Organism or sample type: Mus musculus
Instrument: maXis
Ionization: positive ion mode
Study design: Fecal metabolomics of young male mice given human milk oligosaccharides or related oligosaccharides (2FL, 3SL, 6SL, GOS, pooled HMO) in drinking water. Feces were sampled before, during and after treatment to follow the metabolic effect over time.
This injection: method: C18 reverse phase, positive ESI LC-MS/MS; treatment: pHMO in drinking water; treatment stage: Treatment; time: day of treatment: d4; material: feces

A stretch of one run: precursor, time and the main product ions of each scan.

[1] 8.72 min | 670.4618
mz 117.0922 intensity 1
mz 175.1324 intensity 1
mz 313.1997 intensity 2
mz 363.2065 intensity 1
mz 389.2567 intensity 2
mz 447.3001 intensity 1
mz 505.3317 intensity 2
mz 563.3823 intensity 2
mz 567.7726 intensity 1
mz 610.0759 intensity 1
mz 611.0806 intensity 1
mz 625.4250 intensity 1
mz 625.7325 intensity 1
mz 667.7606 intensity 1
mz 668.0723 intensity 2
mz 668.5176 intensity 1
mz 668.7559 intensity 2
mz 670.4620 intensity 100

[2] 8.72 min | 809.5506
mz 90.9787 intensity 2
mz 117.0906 intensity 3
mz 157.1055 intensity 2
mz 158.1163 intensity 2
mz 172.1091 intensity 2
mz 175.1389 intensity 2
mz 377.2287 intensity 2
mz 389.2565 intensity 2
mz 447.3024 intensity 2
mz 519.8901 intensity 2
mz 725.4780 intensity 2
mz 779.0763 intensity 2
mz 783.5142 intensity 2
mz 805.5279 intensity 2
mz 806.1912 intensity 3
mz 806.5131 intensity 3
mz 806.8995 intensity 2
mz 809.5513 intensity 100

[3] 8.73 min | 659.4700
mz 117.0925 intensity 28
mz 175.1348 intensity 24
mz 186.1224 intensity 14
mz 255.1599 intensity 14
mz 313.2007 intensity 49
mz 331.2149 intensity 30
mz 371.2469 intensity 23
mz 389.2558 intensity 74
mz 390.2587 intensity 14
mz 429.2911 intensity 14
mz 447.2981 intensity 100
mz 448.3042 intensity 32
mz 449.3033 intensity 14
mz 505.3452 intensity 24
mz 563.3839 intensity 37
mz 577.3623 intensity 13
mz 600.3962 intensity 32
mz 621.4243 intensity 39

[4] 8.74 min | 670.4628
mz 157.1024 intensity 1
mz 175.1403 intensity 1
mz 291.2238 intensity 1
mz 313.2090 intensity 1
mz 331.2157 intensity 1
mz 371.2416 intensity 1
mz 388.2501 intensity 1
mz 389.2531 intensity 1
mz 447.2988 intensity 2
mz 505.3406 intensity 2
mz 563.3823 intensity 1
mz 615.0952 intensity 1
mz 622.4277 intensity 1
mz 625.4224 intensity 1
mz 661.9489 intensity 1
mz 667.4108 intensity 1
mz 668.4114 intensity 1
mz 670.4630 intensity 100

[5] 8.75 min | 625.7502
mz 87.0458 intensity 6
mz 99.0801 intensity 8
mz 117.0926 intensity 9
mz 133.0889 intensity 6
mz 175.1319 intensity 10
mz 313.2021 intensity 5
mz 540.0131 intensity 8
mz 559.0170 intensity 6
mz 570.7428 intensity 8
mz 603.4042 intensity 6
mz 607.4066 intensity 6
mz 611.3792 intensity 6
mz 622.0353 intensity 11
mz 623.0436 intensity 22
mz 623.3834 intensity 7
mz 623.7134 intensity 8
mz 624.0411 intensity 24
mz 625.7476 intensity 100

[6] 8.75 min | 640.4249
mz 99.0795 intensity 6
mz 117.0897 intensity 4
mz 144.0775 intensity 5
mz 313.1985 intensity 5
mz 360.2083 intensity 4
mz 389.2615 intensity 11
mz 447.3039 intensity 4
mz 448.2981 intensity 5
mz 481.2680 intensity 5
mz 503.3362 intensity 4
mz 571.3845 intensity 5
mz 600.8740 intensity 5
mz 637.4067 intensity 7
mz 637.7396 intensity 8
mz 638.3809 intensity 9
mz 638.4525 intensity 5
mz 638.7210 intensity 8
mz 640.4249 intensity 100

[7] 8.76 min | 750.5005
mz 117.0928 intensity 4
mz 197.1190 intensity 4
mz 233.1779 intensity 8
mz 389.2561 intensity 4
mz 447.2981 intensity 4
mz 459.2835 intensity 4
mz 563.3853 intensity 5
mz 619.4104 intensity 5
mz 621.4232 intensity 3
mz 686.4457 intensity 3
mz 703.4728 intensity 4
mz 703.7866 intensity 5
mz 722.4911 intensity 4
mz 747.4871 intensity 5
mz 747.8222 intensity 11
mz 748.1615 intensity 6
mz 748.2423 intensity 3
mz 750.4980 intensity 100

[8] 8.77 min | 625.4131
mz 117.0935 intensity 4
mz 186.1329 intensity 6
mz 250.9230 intensity 5
mz 389.2502 intensity 6
mz 404.2419 intensity 8
mz 413.9770 intensity 5
mz 437.2360 intensity 5
mz 440.2629 intensity 5
mz 447.2987 intensity 6
mz 477.9899 intensity 6
mz 540.0132 intensity 6
mz 563.3760 intensity 5
mz 597.3420 intensity 6
mz 622.0354 intensity 56
mz 623.0429 intensity 21
mz 623.3873 intensity 6
mz 623.7114 intensity 9
mz 625.4128 intensity 100

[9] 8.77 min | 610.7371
mz 89.0604 intensity 7
mz 99.0824 intensity 6
mz 115.0767 intensity 5
mz 117.0938 intensity 8
mz 133.0839 intensity 5
mz 177.1142 intensity 8
mz 255.1530 intensity 5
mz 331.2135 intensity 6
mz 393.2098 intensity 7
mz 437.2408 intensity 5
mz 527.3268 intensity 6
mz 556.3578 intensity 6
mz 593.3642 intensity 6
mz 598.5266 intensity 5
mz 608.3705 intensity 6
mz 608.7233 intensity 6
mz 609.0339 intensity 7
mz 610.7365 intensity 100

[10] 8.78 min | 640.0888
mz 117.0911 intensity 11
mz 133.0862 intensity 8
mz 238.2547 intensity 5
mz 313.2093 intensity 5
mz 389.2590 intensity 6
mz 410.2388 intensity 6
mz 495.3329 intensity 6
mz 497.2642 intensity 5
mz 505.3459 intensity 7
mz 545.3520 intensity 7
mz 565.3963 intensity 6
mz 571.3727 intensity 8
mz 574.9088 intensity 5
mz 586.3862 intensity 5
mz 596.0535 intensity 6
mz 597.3432 intensity 8
mz 638.3849 intensity 12
mz 640.0861 intensity 100

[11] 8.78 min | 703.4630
mz 157.1227 intensity 5
mz 222.1447 intensity 8
mz 226.9564 intensity 8
mz 253.1587 intensity 5
mz 333.1915 intensity 5
mz 377.2433 intensity 5
mz 392.2394 intensity 6
mz 417.2772 intensity 7
mz 448.2615 intensity 8
mz 507.3133 intensity 5
mz 644.4323 intensity 7
mz 670.4621 intensity 11
mz 670.9598 intensity 8
mz 671.4611 intensity 9
mz 688.5922 intensity 5
mz 700.4763 intensity 5
mz 701.7726 intensity 6
mz 703.4601 intensity 100

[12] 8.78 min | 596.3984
mz 102.0718 intensity 7
mz 115.0726 intensity 7
mz 117.0932 intensity 12
mz 133.0874 intensity 9
mz 147.0664 intensity 7
mz 367.2139 intensity 9
mz 389.2545 intensity 17
mz 393.2191 intensity 7
mz 451.2566 intensity 10
mz 454.2786 intensity 8
mz 510.3064 intensity 7
mz 563.3708 intensity 8
mz 565.3550 intensity 7
mz 567.3311 intensity 9
mz 570.3521 intensity 7
mz 593.3720 intensity 9
mz 593.7023 intensity 11
mz 596.3947 intensity 100

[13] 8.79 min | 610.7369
mz 117.0923 intensity 10
mz 157.1245 intensity 6
mz 175.1343 intensity 4
mz 210.0397 intensity 5
mz 313.2019 intensity 4
mz 371.2386 intensity 4
mz 389.2529 intensity 6
mz 393.2073 intensity 8
mz 438.2479 intensity 4
mz 447.2852 intensity 8
mz 469.2892 intensity 6
mz 487.3230 intensity 6
mz 557.3598 intensity 4
mz 563.3821 intensity 6
mz 600.4236 intensity 4
mz 608.0381 intensity 6
mz 609.0320 intensity 8
mz 610.7330 intensity 100

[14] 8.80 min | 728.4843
mz 108.0847 intensity 3
mz 115.0759 intensity 3
mz 157.1285 intensity 5
mz 291.2134 intensity 3
mz 331.2151 intensity 3
mz 389.2426 intensity 3
mz 447.2949 intensity 4
mz 477.3109 intensity 3
mz 487.3241 intensity 3
mz 535.3513 intensity 4
mz 563.3633 intensity 3
mz 699.4829 intensity 5
mz 699.9756 intensity 4
mz 700.4847 intensity 4
mz 703.4434 intensity 3
mz 703.7997 intensity 3
mz 704.1314 intensity 3
mz 728.4844 intensity 100

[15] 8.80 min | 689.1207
mz 133.0868 intensity 8
mz 144.0807 intensity 4
mz 177.1178 intensity 5
mz 188.1052 intensity 4
mz 191.1290 intensity 4
mz 324.1916 intensity 3
mz 349.1802 intensity 4
mz 382.2243 intensity 3
mz 397.2283 intensity 4
mz 404.2428 intensity 5
mz 435.2462 intensity 3
mz 465.2701 intensity 3
mz 623.3952 intensity 5
mz 629.4288 intensity 4
mz 687.0797 intensity 6
mz 687.4103 intensity 7
mz 687.5082 intensity 3
mz 689.1194 intensity 100

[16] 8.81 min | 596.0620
mz 117.0910 intensity 7
mz 177.1135 intensity 6
mz 184.8864 intensity 5
mz 331.2131 intensity 7
mz 350.2148 intensity 5
mz 371.2415 intensity 6
mz 389.2610 intensity 8
mz 393.2105 intensity 5
mz 447.3014 intensity 8
mz 505.3424 intensity 6
mz 537.3199 intensity 7
mz 563.3804 intensity 7
mz 593.3634 intensity 11
mz 593.3809 intensity 5
mz 593.3967 intensity 8
mz 593.7095 intensity 14
mz 594.0511 intensity 6
mz 596.0602 intensity 100

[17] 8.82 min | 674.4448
mz 133.0863 intensity 11
mz 275.1420 intensity 5
mz 391.1997 intensity 4
mz 421.2408 intensity 5
mz 477.3109 intensity 5
mz 614.7416 intensity 4
mz 615.0873 intensity 7
mz 619.7548 intensity 5
mz 641.4378 intensity 9
mz 641.9528 intensity 6
mz 659.7741 intensity 4
mz 670.9642 intensity 35
mz 671.4607 intensity 16
mz 671.9648 intensity 6
mz 672.4036 intensity 7
mz 672.4666 intensity 8
mz 672.7380 intensity 9
mz 674.4434 intensity 100

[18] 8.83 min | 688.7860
mz 133.0862 intensity 6
mz 175.1338 intensity 6
mz 305.1674 intensity 6
mz 320.8533 intensity 5
mz 389.2604 intensity 6
mz 447.2980 intensity 8
mz 462.2822 intensity 6
mz 519.3170 intensity 5
mz 563.3840 intensity 5
mz 619.4029 intensity 5
mz 621.4204 intensity 6
mz 624.4082 intensity 5
mz 629.7516 intensity 9
mz 630.0933 intensity 5
mz 634.4297 intensity 6
mz 656.4022 intensity 5
mz 683.8723 intensity 5
mz 688.7861 intensity 100

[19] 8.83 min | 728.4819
mz 115.0787 intensity 4
mz 117.0912 intensity 4
mz 133.0904 intensity 4
mz 166.0930 intensity 3
mz 175.1312 intensity 4
mz 186.1259 intensity 3
mz 215.1336 intensity 3
mz 236.1263 intensity 3
mz 252.8817 intensity 3
mz 301.7122 intensity 3
mz 674.1227 intensity 3
mz 674.4330 intensity 4
mz 699.4800 intensity 7
mz 699.9847 intensity 8
mz 700.4811 intensity 4
mz 703.4628 intensity 4
mz 703.7887 intensity 6
mz 728.4825 intensity 100

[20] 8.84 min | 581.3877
mz 80.0546 intensity 6
mz 103.0409 intensity 5
mz 105.0739 intensity 5
mz 115.0772 intensity 8
mz 117.0910 intensity 15
mz 133.0885 intensity 8
mz 166.0956 intensity 5
mz 255.1589 intensity 6
mz 301.1488 intensity 5
mz 389.2524 intensity 17
mz 395.2284 intensity 5
mz 407.2271 intensity 8
mz 421.2629 intensity 7
mz 465.2702 intensity 5
mz 505.3460 intensity 5
mz 577.3586 intensity 5
mz 579.3550 intensity 8
mz 581.3812 intensity 100

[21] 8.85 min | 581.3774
mz 89.0593 intensity 6
mz 99.0816 intensity 5
mz 117.0910 intensity 4
mz 118.0971 intensity 3
mz 131.0916 intensity 4
mz 157.1174 intensity 5
mz 161.0716 intensity 3
mz 301.1394 intensity 5
mz 361.2169 intensity 5
mz 390.2501 intensity 5
mz 447.2923 intensity 6
mz 454.7789 intensity 4
mz 483.3025 intensity 5
mz 490.2930 intensity 5
mz 519.8076 intensity 5
mz 535.3135 intensity 4
mz 579.3475 intensity 6
mz 581.3743 intensity 100

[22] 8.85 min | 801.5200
mz 99.0790 intensity 2
mz 108.0824 intensity 3
mz 109.0864 intensity 2
mz 115.0770 intensity 3
mz 117.0888 intensity 2
mz 175.1340 intensity 3
mz 186.1293 intensity 3
mz 201.1113 intensity 3
mz 215.1463 intensity 3
mz 233.1714 intensity 3
mz 361.1837 intensity 4
mz 419.2198 intensity 3
mz 478.2563 intensity 3
mz 505.3218 intensity 3
mz 773.0101 intensity 2
mz 781.4763 intensity 2
mz 799.4702 intensity 4
mz 801.5195 intensity 100

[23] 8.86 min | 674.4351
mz 274.1725 intensity 4
mz 331.2099 intensity 5
mz 375.2084 intensity 4
mz 394.2153 intensity 4
mz 447.2904 intensity 4
mz 614.7411 intensity 7
mz 615.0779 intensity 6
mz 615.7328 intensity 4
mz 670.4485 intensity 5
mz 670.9518 intensity 16
mz 671.4495 intensity 18
mz 671.7486 intensity 4
mz 671.9507 intensity 5
mz 672.1017 intensity 5
mz 672.4034 intensity 9
mz 672.6694 intensity 4
mz 672.7322 intensity 5
mz 674.4324 intensity 100

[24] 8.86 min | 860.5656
mz 89.0644 intensity 2
mz 117.0941 intensity 3
mz 173.0941 intensity 3
mz 175.1312 intensity 3
mz 202.1133 intensity 2
mz 233.1696 intensity 4
mz 389.2458 intensity 2
mz 447.2823 intensity 2
mz 519.3092 intensity 2
mz 581.3754 intensity 4
mz 653.4080 intensity 3
mz 703.4377 intensity 2
mz 711.4493 intensity 3
mz 770.4957 intensity 2
mz 785.7451 intensity 2
mz 800.5139 intensity 2
mz 858.0358 intensity 2
mz 860.5662 intensity 100

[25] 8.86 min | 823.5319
mz 90.9770 intensity 3
mz 117.0917 intensity 5
mz 137.1042 intensity 3
mz 158.9693 intensity 3
mz 175.1294 intensity 5
mz 233.1770 intensity 4
mz 362.2529 intensity 3
mz 447.2907 intensity 3
mz 505.3242 intensity 4
mz 563.3697 intensity 3
mz 609.3761 intensity 3
mz 614.8798 intensity 3
mz 743.0114 intensity 3
mz 752.4933 intensity 3
mz 753.4448 intensity 3
mz 794.5352 intensity 3
mz 795.0292 intensity 5
mz 823.5292 intensity 100

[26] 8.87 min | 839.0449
mz 99.0755 intensity 2
mz 115.0720 intensity 3
mz 117.0899 intensity 2
mz 157.1187 intensity 3
mz 175.1296 intensity 3
mz 233.1754 intensity 3
mz 389.2380 intensity 3
mz 390.2389 intensity 2
mz 435.2440 intensity 3
mz 447.2903 intensity 3
mz 507.3278 intensity 2
mz 563.3647 intensity 2
mz 781.5016 intensity 2
mz 835.0063 intensity 3
mz 836.0053 intensity 2
mz 837.4125 intensity 3
mz 837.5173 intensity 3
mz 839.0439 intensity 100

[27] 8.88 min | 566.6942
mz 97.0603 intensity 9
mz 158.9611 intensity 11
mz 165.1007 intensity 9
mz 180.1175 intensity 8
mz 186.1216 intensity 9
mz 236.2416 intensity 10
mz 327.2121 intensity 11
mz 377.2045 intensity 10
mz 421.2369 intensity 15
mz 435.2478 intensity 10
mz 439.2635 intensity 11
mz 447.2803 intensity 18
mz 505.3183 intensity 10
mz 506.3253 intensity 11
mz 537.3159 intensity 9
mz 561.6550 intensity 8
mz 564.3406 intensity 10
mz 566.6918 intensity 100

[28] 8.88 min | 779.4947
mz 117.0895 intensity 3
mz 157.1187 intensity 3
mz 175.1283 intensity 3
mz 177.1153 intensity 3
mz 233.1755 intensity 2
mz 375.1908 intensity 2
mz 389.2416 intensity 2
mz 607.3440 intensity 2
mz 722.1301 intensity 2
mz 722.4564 intensity 2
mz 722.7877 intensity 2
mz 737.7852 intensity 2
mz 750.4903 intensity 2
mz 751.4911 intensity 2
mz 752.0025 intensity 2
mz 776.4716 intensity 2
mz 777.3645 intensity 2
mz 779.4954 intensity 100

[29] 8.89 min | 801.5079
mz 99.0794 intensity 5
mz 117.0878 intensity 4
mz 157.1161 intensity 4
mz 175.1268 intensity 4
mz 206.1439 intensity 2
mz 215.1608 intensity 3
mz 233.1713 intensity 4
mz 389.2372 intensity 4
mz 390.2397 intensity 3
mz 425.2692 intensity 3
mz 447.2809 intensity 4
mz 477.2551 intensity 3
mz 505.3187 intensity 3
mz 549.3391 intensity 3
mz 563.3757 intensity 3
mz 773.0225 intensity 5
mz 797.5220 intensity 3
mz 801.5065 intensity 100

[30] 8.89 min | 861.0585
mz 107.9637 intensity 3
mz 177.1179 intensity 3
mz 191.1233 intensity 3
mz 204.1447 intensity 3
mz 208.0775 intensity 3
mz 244.1501 intensity 3
mz 317.1514 intensity 3
mz 361.1642 intensity 3
mz 421.2377 intensity 3
mz 452.0713 intensity 3
mz 654.4075 intensity 3
mz 680.4415 intensity 3
mz 760.0527 intensity 3
mz 790.9909 intensity 3
mz 827.5313 intensity 4
mz 858.9816 intensity 3
mz 859.5333 intensity 9
mz 861.0563 intensity 100

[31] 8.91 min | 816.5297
mz 157.1174 intensity 3
mz 175.1282 intensity 2
mz 233.1671 intensity 3
mz 291.2065 intensity 2
mz 333.1838 intensity 3
mz 389.2363 intensity 2
mz 391.2208 intensity 1
mz 447.2758 intensity 3
mz 505.3153 intensity 2
mz 563.3572 intensity 3
mz 566.3271 intensity 2
mz 607.3981 intensity 1
mz 621.3977 intensity 3
mz 623.3779 intensity 2
mz 811.4798 intensity 2
mz 812.5036 intensity 2
mz 812.9983 intensity 3
mz 816.5287 intensity 100

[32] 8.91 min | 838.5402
mz 89.0629 intensity 2
mz 117.0867 intensity 3
mz 151.0831 intensity 2
mz 186.1218 intensity 3
mz 256.0193 intensity 2
mz 389.2423 intensity 2
mz 429.2830 intensity 2
mz 447.2797 intensity 2
mz 505.3139 intensity 2
mz 553.3595 intensity 2
mz 561.3427 intensity 2
mz 621.4149 intensity 2
mz 668.4093 intensity 2
mz 786.5142 intensity 2
mz 829.4935 intensity 2
mz 835.5291 intensity 2
mz 836.0693 intensity 2
mz 838.5390 intensity 100

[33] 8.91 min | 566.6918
mz 117.0848 intensity 13
mz 134.0880 intensity 10
mz 146.0970 intensity 12
mz 292.1899 intensity 10
mz 380.7558 intensity 10
mz 380.8605 intensity 10
mz 389.2347 intensity 17
mz 402.8998 intensity 11
mz 433.2581 intensity 17
mz 454.2917 intensity 10
mz 458.3003 intensity 12
mz 465.2549 intensity 11
mz 493.2862 intensity 14
mz 497.2736 intensity 11
mz 505.3276 intensity 14
mz 551.5139 intensity 11
mz 564.3259 intensity 11
mz 566.6898 intensity 100

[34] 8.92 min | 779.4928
mz 117.0868 intensity 5
mz 175.1288 intensity 5
mz 233.1653 intensity 5
mz 235.1626 intensity 3
mz 313.1917 intensity 4
mz 375.2210 intensity 3
mz 387.2222 intensity 3
mz 505.3193 intensity 6
mz 521.3242 intensity 4
mz 722.7719 intensity 3
mz 723.4455 intensity 6
mz 737.4491 intensity 3
mz 737.4578 intensity 6
mz 737.7805 intensity 3
mz 750.9840 intensity 3
mz 776.4830 intensity 5
mz 777.4980 intensity 3
mz 779.4931 intensity 100

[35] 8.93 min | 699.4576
mz 117.0870 intensity 1
mz 175.1313 intensity 1
mz 197.1125 intensity 1
mz 313.1908 intensity 1
mz 327.1992 intensity 1
mz 331.1974 intensity 1
mz 389.2444 intensity 2
mz 447.2847 intensity 1
mz 487.3038 intensity 1
mz 505.3241 intensity 2
mz 506.3238 intensity 1
mz 619.3868 intensity 1
mz 621.4004 intensity 1
mz 674.7487 intensity 1
mz 679.4235 intensity 1
mz 696.7287 intensity 1
mz 697.3771 intensity 1
mz 699.4573 intensity 100

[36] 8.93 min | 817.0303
mz 99.0773 intensity 2
mz 117.0900 intensity 2
mz 157.1246 intensity 2
mz 175.1313 intensity 2
mz 177.1119 intensity 2
mz 215.1381 intensity 2
mz 233.1655 intensity 2
mz 255.1464 intensity 2
mz 391.2156 intensity 2
mz 396.1247 intensity 2
mz 418.9165 intensity 2
mz 505.3229 intensity 2
mz 623.3743 intensity 2
mz 624.4102 intensity 2
mz 681.4169 intensity 2
mz 739.4570 intensity 2
mz 815.5010 intensity 2
mz 817.0281 intensity 100

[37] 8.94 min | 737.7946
mz 115.0727 intensity 7
mz 133.0812 intensity 8
mz 157.1155 intensity 6
mz 166.0841 intensity 8
mz 221.1363 intensity 6
mz 418.2414 intensity 7
mz 448.2607 intensity 6
mz 482.1868 intensity 6
mz 535.3124 intensity 8
mz 682.7770 intensity 9
mz 699.4581 intensity 11
mz 699.9678 intensity 7
mz 716.4053 intensity 6
mz 735.4657 intensity 14
mz 735.7539 intensity 8
mz 735.9645 intensity 16
mz 736.0947 intensity 8
mz 737.7920 intensity 100

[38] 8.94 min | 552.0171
mz 82.9412 intensity 16
mz 117.0877 intensity 19
mz 133.0977 intensity 14
mz 142.9399 intensity 16
mz 164.0035 intensity 17
mz 221.0021 intensity 19
mz 329.1856 intensity 14
mz 331.2049 intensity 19
mz 347.1479 intensity 15
mz 387.2216 intensity 17
mz 411.1570 intensity 16
mz 449.2485 intensity 14
mz 450.7220 intensity 15
mz 505.3218 intensity 24
mz 517.3536 intensity 14
mz 533.6583 intensity 14
mz 550.0062 intensity 14
mz 552.0142 intensity 100

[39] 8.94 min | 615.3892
mz 103.0345 intensity 5
mz 133.0811 intensity 10
mz 233.1682 intensity 6
mz 305.1406 intensity 6
mz 329.2334 intensity 11
mz 367.1898 intensity 6
mz 389.2338 intensity 10
mz 445.2455 intensity 6
mz 447.2820 intensity 8
mz 454.2590 intensity 10
mz 483.7978 intensity 6
mz 509.2765 intensity 7
mz 567.3078 intensity 7
mz 612.6952 intensity 18
mz 613.0193 intensity 17
mz 613.0526 intensity 8
mz 613.6835 intensity 11
mz 615.3873 intensity 100

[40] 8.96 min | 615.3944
mz 117.0882 intensity 13
mz 133.0836 intensity 13
mz 175.1301 intensity 11
mz 233.1721 intensity 9
mz 329.2364 intensity 90
mz 330.2398 intensity 16
mz 331.2393 intensity 8
mz 396.2184 intensity 8
mz 425.2348 intensity 8
mz 483.2966 intensity 8
mz 505.3193 intensity 9
mz 512.3007 intensity 8
mz 563.3541 intensity 14
mz 567.3289 intensity 9
mz 613.3313 intensity 8
mz 613.4285 intensity 9
mz 613.6841 intensity 10
mz 615.3905 intensity 100

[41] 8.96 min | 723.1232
mz 99.0793 intensity 6
mz 144.0734 intensity 7
mz 175.1292 intensity 4
mz 221.1326 intensity 5
mz 426.2400 intensity 6
mz 454.2938 intensity 4
mz 465.2911 intensity 6
mz 485.3064 intensity 6
mz 498.3018 intensity 6
mz 612.3952 intensity 5
mz 623.3766 intensity 6
mz 668.4468 intensity 5
mz 716.0333 intensity 5
mz 719.9218 intensity 5
mz 720.4639 intensity 7
mz 720.9718 intensity 5
mz 721.4736 intensity 40
mz 723.1216 intensity 100

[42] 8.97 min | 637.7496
mz 117.0875 intensity 44
mz 144.0721 intensity 28
mz 175.1290 intensity 29
mz 210.1121 intensity 26
mz 313.1890 intensity 38
mz 329.2352 intensity 100
mz 330.2399 intensity 34
mz 331.2059 intensity 28
mz 375.2072 intensity 50
mz 389.2405 intensity 35
mz 404.2322 intensity 33
mz 433.2537 intensity 29
mz 437.2327 intensity 25
mz 496.2673 intensity 26
mz 520.8087 intensity 28
mz 549.3369 intensity 33
mz 611.3474 intensity 35
mz 635.0671 intensity 37

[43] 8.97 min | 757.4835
mz 117.0860 intensity 4
mz 143.0857 intensity 3
mz 175.1328 intensity 5
mz 186.1234 intensity 4
mz 331.2012 intensity 3
mz 429.2719 intensity 4
mz 447.2815 intensity 3
mz 477.2869 intensity 4
mz 505.2830 intensity 4
mz 697.7906 intensity 4
mz 709.4620 intensity 4
mz 722.4812 intensity 4
mz 728.4726 intensity 4
mz 728.9833 intensity 4
mz 737.4707 intensity 4
mz 754.3193 intensity 3
mz 755.4286 intensity 5
mz 757.4837 intensity 100

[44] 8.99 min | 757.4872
mz 107.0720 intensity 3
mz 117.0911 intensity 5
mz 157.1217 intensity 4
mz 175.1310 intensity 4
mz 233.1737 intensity 6
mz 361.2158 intensity 4
mz 371.2259 intensity 4
mz 389.2103 intensity 4
mz 419.2538 intensity 4
mz 447.2844 intensity 4
mz 477.2919 intensity 6
mz 505.3224 intensity 4
mz 535.3353 intensity 4
mz 697.7868 intensity 4
mz 728.4765 intensity 4
mz 755.4166 intensity 7
mz 755.4508 intensity 4
mz 757.4887 intensity 100

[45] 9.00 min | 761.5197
mz 117.0889 intensity 37
mz 143.0866 intensity 16
mz 157.1179 intensity 18
mz 175.1307 intensity 26
mz 331.1961 intensity 17
mz 419.2553 intensity 23
mz 447.2879 intensity 23
mz 477.2998 intensity 20
mz 535.3369 intensity 26
mz 563.3637 intensity 21
mz 593.3765 intensity 15
mz 679.4429 intensity 19
mz 728.9747 intensity 20
mz 757.4902 intensity 16
mz 757.9880 intensity 100
mz 758.4930 intensity 85
mz 758.9901 intensity 58
mz 759.5011 intensity 18

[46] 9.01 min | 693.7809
mz 117.0892 intensity 4
mz 133.0854 intensity 4
mz 233.1746 intensity 4
mz 343.2161 intensity 4
mz 389.2499 intensity 4
mz 403.2367 intensity 4
mz 405.2439 intensity 5
mz 505.3380 intensity 4
mz 513.2919 intensity 4
mz 521.3235 intensity 4
mz 551.3280 intensity 4
mz 639.4050 intensity 4
mz 687.4173 intensity 4
mz 691.1035 intensity 5
mz 691.4366 intensity 6
mz 691.7432 intensity 7
mz 692.0817 intensity 4
mz 693.7795 intensity 100

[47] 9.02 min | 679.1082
mz 117.0913 intensity 5
mz 133.0843 intensity 4
mz 144.0759 intensity 4
mz 157.1215 intensity 3
mz 195.1133 intensity 5
mz 197.1146 intensity 3
mz 393.2039 intensity 4
mz 435.2455 intensity 4
mz 446.2901 intensity 3
mz 464.2924 intensity 4
mz 497.2957 intensity 3
mz 505.3199 intensity 4
mz 607.3455 intensity 4
mz 619.4038 intensity 4
mz 655.3887 intensity 3
mz 677.3493 intensity 4
mz 677.4197 intensity 6
mz 679.1049 intensity 100

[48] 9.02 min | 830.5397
mz 87.0433 intensity 2
mz 103.0391 intensity 3
mz 172.0926 intensity 3
mz 175.1300 intensity 5
mz 186.1186 intensity 5
mz 205.1510 intensity 2
mz 233.1842 intensity 2
mz 260.1559 intensity 2
mz 291.2099 intensity 2
mz 305.1007 intensity 2
mz 505.3315 intensity 3
mz 595.5668 intensity 2
mz 709.4178 intensity 2
mz 750.8667 intensity 2
mz 786.8525 intensity 2
mz 787.1711 intensity 2
mz 801.5213 intensity 3
mz 830.5381 intensity 100

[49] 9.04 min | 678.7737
mz 87.0443 intensity 4
mz 102.0640 intensity 4
mz 117.0910 intensity 7
mz 133.0867 intensity 6
mz 347.2019 intensity 4
mz 381.2318 intensity 3
mz 391.2334 intensity 4
mz 405.2436 intensity 4
mz 425.2696 intensity 5
mz 447.7765 intensity 3
mz 449.2790 intensity 4
mz 477.3032 intensity 4
mz 483.3101 intensity 4
mz 491.3071 intensity 3
mz 492.2867 intensity 4
mz 676.1715 intensity 3
mz 676.4216 intensity 3
mz 678.7750 intensity 100

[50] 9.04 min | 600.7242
mz 115.0764 intensity 5
mz 117.0885 intensity 8
mz 117.1037 intensity 6
mz 313.1972 intensity 5
mz 315.1837 intensity 5
mz 329.2404 intensity 5
mz 351.2236 intensity 6
mz 363.1957 intensity 6
mz 371.2432 intensity 5
mz 373.2361 intensity 6
mz 389.2441 intensity 5
mz 447.2911 intensity 8
mz 512.3140 intensity 5
mz 597.5642 intensity 6
mz 598.4733 intensity 8
mz 598.5582 intensity 6
mz 598.7065 intensity 5
mz 600.7224 intensity 100

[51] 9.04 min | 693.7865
mz 115.0725 intensity 5
mz 133.0888 intensity 6
mz 166.0896 intensity 5
mz 375.2305 intensity 4
mz 393.2031 intensity 5
mz 433.2779 intensity 4
mz 440.2661 intensity 7
mz 447.2857 intensity 6
mz 467.2981 intensity 6
mz 481.2571 intensity 5
mz 505.3341 intensity 8
mz 534.3297 intensity 5
mz 535.3138 intensity 4
mz 593.3744 intensity 5
mz 691.0981 intensity 5
mz 691.7474 intensity 7
mz 692.0983 intensity 6
mz 693.7811 intensity 100

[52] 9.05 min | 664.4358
mz 87.0444 intensity 5
mz 115.0746 intensity 8
mz 133.0853 intensity 6
mz 195.0917 intensity 4
mz 361.2180 intensity 4
mz 388.2452 intensity 3
mz 393.2104 intensity 3
mz 404.2443 intensity 5
mz 411.2218 intensity 5
mz 417.2608 intensity 4
mz 433.2735 intensity 4
mz 447.2973 intensity 5
mz 567.3483 intensity 5
mz 609.7264 intensity 4
mz 615.3944 intensity 4
mz 662.3942 intensity 6
mz 662.7300 intensity 5
mz 664.4323 intensity 100

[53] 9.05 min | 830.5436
mz 63.0364 intensity 3
mz 99.0799 intensity 3
mz 108.0812 intensity 4
mz 117.0911 intensity 4
mz 157.1006 intensity 5
mz 204.1511 intensity 3
mz 255.1535 intensity 6
mz 400.2627 intensity 3
mz 419.2138 intensity 5
mz 505.3333 intensity 6
mz 709.4146 intensity 3
mz 767.4834 intensity 4
mz 771.4907 intensity 4
mz 771.8389 intensity 5
mz 786.1695 intensity 4
mz 794.5430 intensity 3
mz 801.5229 intensity 3
mz 830.5428 intensity 100

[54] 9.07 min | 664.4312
mz 99.0787 intensity 4
mz 115.0724 intensity 5
mz 117.0896 intensity 6
mz 133.0817 intensity 3
mz 177.1092 intensity 3
mz 188.1012 intensity 3
mz 377.2045 intensity 3
mz 389.2464 intensity 3
mz 405.2474 intensity 4
mz 419.2503 intensity 3
mz 433.2609 intensity 3
mz 437.2292 intensity 3
mz 493.2866 intensity 3
mz 609.3938 intensity 3
mz 609.7322 intensity 3
mz 661.7401 intensity 4
mz 662.7292 intensity 3
mz 664.4296 intensity 100

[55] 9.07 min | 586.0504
mz 117.0906 intensity 8
mz 175.1335 intensity 5
mz 311.1801 intensity 5
mz 319.1749 intensity 4
mz 323.1959 intensity 4
mz 373.7350 intensity 4
mz 377.2141 intensity 7
mz 380.2372 intensity 4
mz 389.2475 intensity 5
mz 390.2552 intensity 5
mz 403.2428 intensity 4
mz 435.2506 intensity 9
mz 447.2833 intensity 4
mz 505.3285 intensity 4
mz 563.3705 intensity 7
mz 584.3627 intensity 7
mz 586.0454 intensity 100

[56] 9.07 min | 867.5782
mz 117.0890 intensity 3
mz 133.0803 intensity 2
mz 175.1306 intensity 5
mz 233.1748 intensity 2
mz 244.1568 intensity 2
mz 261.1325 intensity 2
mz 331.2025 intensity 2
mz 387.2368 intensity 2
mz 435.2477 intensity 3
mz 505.3246 intensity 2
mz 609.3722 intensity 2
mz 667.4176 intensity 2
mz 864.2081 intensity 3
mz 864.5559 intensity 4
mz 864.8898 intensity 3
mz 865.2806 intensity 2
mz 865.8604 intensity 2
mz 867.5765 intensity 100

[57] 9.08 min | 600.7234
mz 99.0777 intensity 9
mz 115.0714 intensity 12
mz 117.0891 intensity 8
mz 133.0836 intensity 7
mz 215.1684 intensity 7
mz 301.1369 intensity 10
mz 327.2146 intensity 8
mz 331.2091 intensity 9
mz 349.1833 intensity 7
mz 361.9013 intensity 8
mz 363.2140 intensity 8
mz 431.7554 intensity 8
mz 447.2827 intensity 9
mz 459.2707 intensity 8
mz 468.2952 intensity 12
mz 512.3024 intensity 11
mz 598.4596 intensity 8
mz 600.7195 intensity 100

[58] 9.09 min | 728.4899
mz 108.0845 intensity 1
mz 115.0752 intensity 1
mz 117.0899 intensity 3
mz 144.0776 intensity 1
mz 175.1319 intensity 2
mz 186.1221 intensity 2
mz 233.1739 intensity 1
mz 313.1966 intensity 2
mz 389.2446 intensity 2
mz 447.2883 intensity 2
mz 505.8142 intensity 1
mz 563.3700 intensity 1
mz 621.4086 intensity 1
mz 622.4127 intensity 1
mz 679.4493 intensity 1
mz 680.4544 intensity 1
mz 725.4460 intensity 1
mz 728.4891 intensity 100

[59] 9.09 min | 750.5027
mz 166.0887 intensity 4
mz 186.1259 intensity 3
mz 221.1400 intensity 2
mz 255.1519 intensity 2
mz 389.2436 intensity 2
mz 424.1560 intensity 2
mz 433.2693 intensity 3
mz 447.2854 intensity 2
mz 498.3070 intensity 2
mz 583.3317 intensity 2
mz 591.3665 intensity 2
mz 651.4225 intensity 3
mz 693.4581 intensity 2
mz 728.1333 intensity 3
mz 741.4498 intensity 2
mz 747.1332 intensity 3
mz 747.4700 intensity 2
mz 750.5031 intensity 100

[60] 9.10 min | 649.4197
mz 117.0893 intensity 3
mz 133.0855 intensity 4
mz 144.0763 intensity 4
mz 177.1101 intensity 3
mz 197.1089 intensity 4
mz 389.2129 intensity 4
mz 391.2198 intensity 3
mz 405.2395 intensity 3
mz 407.1885 intensity 3
mz 419.2639 intensity 4
mz 436.2604 intensity 3
mz 447.2886 intensity 5
mz 479.2857 intensity 3
mz 535.3208 intensity 5
mz 611.3491 intensity 3
mz 647.4006 intensity 5
mz 647.7108 intensity 6
mz 649.4191 intensity 100

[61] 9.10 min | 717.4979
mz 117.0892 intensity 57
mz 175.1329 intensity 23
mz 176.1313 intensity 21
mz 186.1224 intensity 40
mz 233.1715 intensity 36
mz 313.1965 intensity 32
mz 331.2061 intensity 35
mz 371.2357 intensity 34
mz 389.2463 intensity 100
mz 390.2499 intensity 29
mz 429.2806 intensity 21
mz 447.2873 intensity 76
mz 505.3303 intensity 56
mz 506.3331 intensity 33
mz 563.3694 intensity 75
mz 621.4127 intensity 85
mz 679.4546 intensity 43
mz 680.4558 intensity 33

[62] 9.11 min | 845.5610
mz 117.0911 intensity 4
mz 157.1184 intensity 2
mz 175.1296 intensity 3
mz 177.1114 intensity 1
mz 186.1224 intensity 2
mz 187.1107 intensity 2
mz 233.1755 intensity 2
mz 389.2419 intensity 2
mz 391.2253 intensity 2
mz 447.2906 intensity 2
mz 507.3129 intensity 2
mz 623.3932 intensity 2
mz 681.4218 intensity 3
mz 739.4818 intensity 2
mz 757.1581 intensity 2
mz 757.4940 intensity 2
mz 842.2297 intensity 2
mz 845.5618 intensity 100

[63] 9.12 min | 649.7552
mz 115.0733 intensity 3
mz 133.0830 intensity 5
mz 177.1085 intensity 3
mz 233.1746 intensity 3
mz 389.2481 intensity 5
mz 393.2036 intensity 4
mz 396.1313 intensity 3
mz 411.2410 intensity 4
mz 447.2832 intensity 5
mz 495.2676 intensity 3
mz 504.3039 intensity 3
mz 505.3228 intensity 3
mz 609.3642 intensity 3
mz 646.7192 intensity 3
mz 647.0577 intensity 3
mz 647.7173 intensity 4
mz 648.0496 intensity 4
mz 649.7514 intensity 100

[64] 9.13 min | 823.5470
mz 99.0785 intensity 2
mz 115.0738 intensity 1
mz 117.0901 intensity 3
mz 175.1356 intensity 4
mz 197.1110 intensity 2
mz 233.1721 intensity 2
mz 313.1935 intensity 2
mz 347.1989 intensity 2
mz 405.2444 intensity 1
mz 447.2837 intensity 3
mz 637.4041 intensity 1
mz 811.5209 intensity 3
mz 820.1932 intensity 2
mz 820.5276 intensity 3
mz 820.8553 intensity 5
mz 821.1910 intensity 3
mz 821.5259 intensity 2
mz 823.5468 intensity 100

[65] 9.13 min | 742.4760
mz 188.1026 intensity 4
mz 311.1683 intensity 3
mz 349.1805 intensity 3
mz 389.2385 intensity 3
mz 418.2447 intensity 4
mz 433.3219 intensity 3
mz 439.2805 intensity 3
mz 447.7584 intensity 3
mz 469.2889 intensity 3
mz 521.3207 intensity 3
mz 527.3293 intensity 3
mz 563.3550 intensity 3
mz 607.3873 intensity 3
mz 683.1086 intensity 3
mz 733.7985 intensity 3
mz 739.1226 intensity 4
mz 740.4406 intensity 4
mz 742.4771 intensity 100

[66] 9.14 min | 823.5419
mz 89.0577 intensity 1
mz 108.0845 intensity 1
mz 115.0740 intensity 1
mz 157.1175 intensity 1
mz 233.1689 intensity 2
mz 302.2056 intensity 1
mz 447.2858 intensity 1
mz 579.3621 intensity 2
mz 637.3964 intensity 2
mz 664.4279 intensity 1
mz 695.4360 intensity 1
mz 696.4440 intensity 1
mz 820.1855 intensity 3
mz 820.5150 intensity 6
mz 820.7550 intensity 1
mz 820.8568 intensity 2
mz 821.1800 intensity 3
mz 823.5423 intensity 100

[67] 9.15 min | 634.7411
mz 81.0678 intensity 3
mz 117.0885 intensity 4
mz 157.1190 intensity 3
mz 331.2044 intensity 3
mz 389.2419 intensity 5
mz 447.2838 intensity 4
mz 448.2893 intensity 3
mz 491.3046 intensity 3
mz 505.3207 intensity 5
mz 621.3972 intensity 3
mz 631.8821 intensity 3
mz 632.0648 intensity 3
mz 632.1432 intensity 3
mz 632.3896 intensity 7
mz 632.6444 intensity 3
mz 632.7224 intensity 4
mz 633.1514 intensity 3
mz 634.7391 intensity 100

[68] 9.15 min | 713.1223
mz 117.0880 intensity 5
mz 151.0805 intensity 4
mz 175.1280 intensity 3
mz 177.1099 intensity 3
mz 313.1950 intensity 3
mz 349.1775 intensity 3
mz 389.2451 intensity 3
mz 403.2374 intensity 2
mz 435.2507 intensity 4
mz 447.2901 intensity 3
mz 505.3270 intensity 3
mz 609.3620 intensity 2
mz 621.4169 intensity 3
mz 653.4195 intensity 3
mz 653.7554 intensity 4
mz 679.4424 intensity 4
mz 711.4183 intensity 5
mz 713.1204 intensity 100

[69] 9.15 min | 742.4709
mz 87.0452 intensity 5
mz 99.0799 intensity 5
mz 117.0879 intensity 14
mz 133.0836 intensity 5
mz 175.1266 intensity 6
mz 375.2247 intensity 5
mz 447.2823 intensity 8
mz 491.3152 intensity 5
mz 497.3168 intensity 5
mz 649.4204 intensity 6
mz 682.7640 intensity 8
mz 683.1104 intensity 7
mz 687.4388 intensity 6
mz 687.7803 intensity 5
mz 698.7772 intensity 6
mz 740.4251 intensity 6
mz 740.7642 intensity 5
mz 742.4716 intensity 100

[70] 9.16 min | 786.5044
mz 115.0745 intensity 3
mz 117.0875 intensity 9
mz 175.1279 intensity 6
mz 233.1732 intensity 4
mz 361.2059 intensity 3
mz 389.2391 intensity 3
mz 505.3224 intensity 6
mz 535.3453 intensity 5
mz 622.3889 intensity 3
mz 652.4112 intensity 4
mz 709.4577 intensity 4
mz 727.7944 intensity 5
mz 731.8082 intensity 3
mz 742.1338 intensity 5
mz 742.4655 intensity 3
mz 757.4962 intensity 6
mz 757.9977 intensity 4
mz 786.5047 intensity 100

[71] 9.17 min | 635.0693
mz 99.0773 intensity 2
mz 108.0813 intensity 2
mz 117.0867 intensity 4
mz 313.1909 intensity 2
mz 349.1745 intensity 2
mz 377.1997 intensity 2
mz 389.2368 intensity 3
mz 418.2448 intensity 2
mz 447.2733 intensity 3
mz 476.2878 intensity 2
mz 505.3170 intensity 4
mz 621.4002 intensity 2
mz 625.3644 intensity 2
mz 632.1252 intensity 3
mz 632.3930 intensity 2
mz 633.0364 intensity 2
mz 633.3605 intensity 3
mz 635.0664 intensity 100

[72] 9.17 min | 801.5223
mz 115.0724 intensity 2
mz 117.0877 intensity 3
mz 157.0993 intensity 2
mz 157.1182 intensity 1
mz 361.2114 intensity 1
mz 371.2336 intensity 1
mz 419.2466 intensity 1
mz 447.2775 intensity 2
mz 463.2534 intensity 1
mz 505.3306 intensity 1
mz 507.3035 intensity 1
mz 535.8004 intensity 1
mz 563.3618 intensity 1
mz 593.3763 intensity 1
mz 651.4000 intensity 1
mz 712.7667 intensity 1
mz 743.1417 intensity 1
mz 801.5235 intensity 100

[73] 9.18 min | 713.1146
mz 108.0797 intensity 2
mz 133.0809 intensity 3
mz 175.1316 intensity 3
mz 177.1086 intensity 3
mz 233.1685 intensity 2
mz 377.2056 intensity 2
mz 388.2266 intensity 2
mz 389.2317 intensity 2
mz 419.2493 intensity 2
mz 435.2450 intensity 2
mz 447.2831 intensity 3
mz 483.2900 intensity 2
mz 534.3228 intensity 2
mz 653.4128 intensity 2
mz 710.4265 intensity 2
mz 711.2592 intensity 2
mz 711.4172 intensity 3
mz 713.1138 intensity 100

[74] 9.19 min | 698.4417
mz 89.0584 intensity 3
mz 115.0734 intensity 3
mz 117.0866 intensity 2
mz 133.0843 intensity 2
mz 177.1090 intensity 2
mz 317.1627 intensity 2
mz 363.1904 intensity 2
mz 375.2247 intensity 2
mz 405.2349 intensity 2
mz 419.2401 intensity 2
mz 429.2740 intensity 2
mz 453.2619 intensity 2
mz 581.3342 intensity 2
mz 638.7417 intensity 2
mz 653.3930 intensity 2
mz 681.4173 intensity 2
mz 696.7419 intensity 2
mz 698.4398 intensity 100
